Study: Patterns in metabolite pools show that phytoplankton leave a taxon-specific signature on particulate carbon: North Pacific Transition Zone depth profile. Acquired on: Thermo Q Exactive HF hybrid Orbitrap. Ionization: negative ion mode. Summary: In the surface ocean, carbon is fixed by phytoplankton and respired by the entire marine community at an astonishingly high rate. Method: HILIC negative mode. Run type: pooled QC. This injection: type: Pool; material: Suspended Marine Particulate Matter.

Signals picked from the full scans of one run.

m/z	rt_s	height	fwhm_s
61.017	956	9.4e5	11
60.983	958	9.4e5	8
92.959	958	5.3e5	57
114.935	963	7.5e5	5
107.035	965	1.1e6	10
60.869	967	7.1e5	16
60.967	969	9.0e5	5
102.988	972	5.1e5	24
60.983	974	9.8e5	16
114.935	976	7.1e5	6
136.939	977	2.6e6	37
60.967	979	1.3e6	4
61.017	979	1.0e6	7
125.899	982	5.2e5	30
61.115	984	8.2e5	20
60.870	984	7.7e5	17
98.955	987	1.6e6	17
61.017	992	8.4e5	4
114.935	994	8.5e5	16
60.967	999	9.2e5	5
60.983	1000	9.2e5	6
98.955	1004	1.1e6	34
60.967	1004	1.0e6	7
61.017	1005	7.7e5	7
132.056	1005	7.0e5	26
116.928	1009	9.6e5	57
114.935	1009	7.6e5	6
60.983	1010	9.0e5	9
106.040	1011	3.6e6	10
107.035	1011	1.1e6	11
91.029	1011	5.8e5	17
60.983	1014	9.7e5	12
80.964	1018	1.1e6	283
114.935	1018	8.4e5	17
166.054	1019	8.1e5	158
61.002	1021	6.8e5	4
125.899	1027	5.5e5	66
60.967	1028	1.2e6	5
61.017	1028	9.6e5	6
106.040	1029	3.4e6	7
132.056	1029	7.0e5	9
145.051	1029	5.7e5	16
60.967	1032	8.5e5	8
136.939	1032	1.1e6	68
107.035	1033	1.3e6	9
91.029	1033	5.4e5	9
98.966	1035	2.9e6	15
114.935	1035	7.0e5	5
60.967	1037	1.1e6	5
60.983	1039	1.0e6	11
98.966	1047	2.3e6	12
98.966	1052	2.2e6	4
60.967	1052	9.4e5	18
60.983	1053	9.6e5	9
83.024	1053	9.1e5	6
60.870	1053	6.7e5	7
90.970	1056	1.5e6	151
98.966	1057	2.3e6	7
132.984	1058	1.4e6	143
98.966	1060	2.7e6	10
117.928	1061	5.1e5	11
116.928	1062	4.4e6	12
114.935	1064	7.9e5	25
60.967	1067	7.5e5	6
60.967	1071	1.1e6	6
106.040	1072	3.1e6	8
83.024	1072	1.1e6	4
60.983	1072	9.5e5	17
98.966	1073	1.8e6	9
173.104	1075	6.9e5	19
60.983	1077	1.0e6	4
94.980	1080	8.5e5	57
60.967	1081	1.3e6	10
61.017	1082	1.1e6	5
102.988	1082	5.7e5	160
114.935	1084	8.8e5	10
61.115	1084	8.0e5	6
60.870	1084	7.9e5	7
60.983	1085	1.0e6	14
60.967	1087	1.2e6	11
106.040	1087	2.2e6	11
107.035	1087	8.7e5	10
123.901	1097	1.1e6	40
61.002	1097	7.6e5	6
98.966	1098	1.9e6	9
61.017	1098	1.0e6	8
166.054	1098	7.4e5	246
60.869	1100	7.0e5	5
98.966	1104	2.1e6	7
90.970	1104	1.6e6	40
60.967	1104	1.2e6	14
60.870	1107	5.9e5	6
106.040	1108	4.9e6	5
107.035	1108	1.6e6	5
132.056	1108	8.5e5	5
91.029	1108	5.9e5	13
98.966	1111	2.0e6	6
98.966	1116	1.7e6	5
60.870	1118	6.5e5	10
114.935	1122	7.5e5	53
